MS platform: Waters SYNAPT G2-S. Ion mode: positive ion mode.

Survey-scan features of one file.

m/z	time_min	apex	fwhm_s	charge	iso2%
610.175	16.96	1.6e4	236	-	-
389.391	16.96	8.8e2	111	-	-
208.094	16.96	7.1e2	11	-	-
473.128	16.98	1.1e3	113	-	-
763.207	17.01	1.1e3	36	-	-
294.070	17.03	1.2e3	25	-	-
692.591	17.05	7.1e2	29	-	-
363.368	17.13	6.8e2	13	-	-
403.102	17.13	6.6e2	12	-	-
780.132	17.13	6.1e2	16	-	-
801.233	17.15	8.2e2	38	-	-
389.089	17.15	7.4e2	47	-	-
488.501	17.17	6.5e2	21	-	-
707.119	17.23	9.4e2	50	-	-
577.119	17.26	6.6e2	9	-	-
375.093	17.28	2.9e3	139	-	-
500.474	17.28	6.3e2	13	-	-
360.082	17.30	9.9e2	25	-	-
386.120	17.30	7.5e2	8	-	-
423.157	17.33	1.5e3	70	1	-
111.090	17.35	8.4e2	23	-	-
460.472	17.37	7.5e2	45	-	-
170.127	17.37	7.3e2	25	-	-
494.193	17.37	6.8e2	11	-	-
130.157	17.38	1.5e3	89	-	-
631.103	17.38	1.3e3	35	-	-
446.129	17.42	1.1e3	92	-	-
703.526	17.44	6.6e2	10	-	-
706.126	17.45	1.1e3	7	-	-
289.065	17.53	6.3e2	9	-	-
763.203	17.55	7.2e2	18	-	-
522.589	17.55	6.5e2	38	-	-
114.891	17.57	9.0e2	68	-	-
633.101	17.58	6.1e2	45	-	-
305.041	17.65	7.6e2	31	-	-
312.357	17.65	6.1e2	18	-	-
801.235	17.69	2.5e3	52	-	-
689.187	17.70	6.0e2	11	1	-
802.235	17.77	1.2e3	28	-	-
800.236	17.84	2.6e3	51	-	-
139.913	17.84	6.7e2	27	-	-
689.193	17.85	7.8e2	5	-	-
725.218	17.85	7.7e2	18	1	67
836.231	17.92	1.3e3	11	-	-
803.232	17.94	7.5e2	12	-	-
689.188	17.94	6.6e2	22	-	-
403.096	17.97	8.6e2	14	-	-
633.103	17.97	8.0e2	21	-	-
688.182	17.99	1.5e3	9	-	-
632.104	18.04	1.0e3	35	-	-
528.505	18.04	7.1e2	38	-	-
570.593	18.05	6.9e2	7	-	-
333.056	18.09	6.9e2	6	-	-
631.103	18.10	1.6e3	38	-	-
780.139	18.14	1.9e3	90	-	-
538.151	18.14	1.0e3	15	-	-
782.137	18.19	9.3e2	25	-	-
176.873	18.28	4.3e3	69	-	-
705.121	18.28	2.9e3	86	1	59
762.213	18.30	9.3e2	9	-	-
164.969	18.32	8.8e2	51	-	-
633.099	18.36	6.9e2	20	-	-
781.137	18.42	1.8e3	60	1	-
178.871	18.44	1.1e3	53	-	-
348.320	18.46	6.9e2	11	-	-
708.112	18.51	6.7e2	15	-	-
375.208	18.53	7.0e2	15	-	-
160.899	18.54	1.4e3	82	-	-
530.520	18.57	9.1e2	13	-	-
783.134	18.57	7.5e2	24	-	-
779.138	18.59	2.6e3	65	-	-
284.991	18.66	8.7e2	65	-	-
802.225	18.68	6.3e2	9	-	-
403.101	18.69	6.9e2	8	-	-
283.084	18.80	6.0e2	22	-	-
665.572	18.86	1.3e3	72	-	-
614.170	18.89	8.3e2	73	-	-
802.236	18.93	9.8e2	16	-	-
422.465	18.94	6.2e2	18	-	-
781.138	18.96	1.0e3	45	-	-
182.079	19.03	7.8e2	17	-	-
403.098	19.11	7.8e2	18	-	-
346.066	19.11	7.3e2	37	-	-
530.523	19.14	6.9e2	25	-	-
149.024	19.16	9.4e2	6	-	-
666.576	19.18	7.0e2	8	-	-
359.118	19.21	7.5e2	28	-	-
247.036	19.25	6.8e2	68	-	-
430.083	19.28	7.0e2	6	-	-
402.403	19.35	9.8e2	42	-	-
341.013	19.35	7.8e2	69	-	-
386.118	19.38	8.5e2	75	-	-
802.234	19.41	8.8e2	5	-	-
707.120	19.46	9.6e2	23	-	-
488.502	19.50	6.1e2	37	-	-
762.215	19.60	8.4e2	12	-	-
706.125	19.62	6.4e2	11	-	-
334.132	19.66	8.5e2	32	-	-
283.085	19.66	5.9e2	12	-	-
503.099	19.73	6.3e2	16	-	-
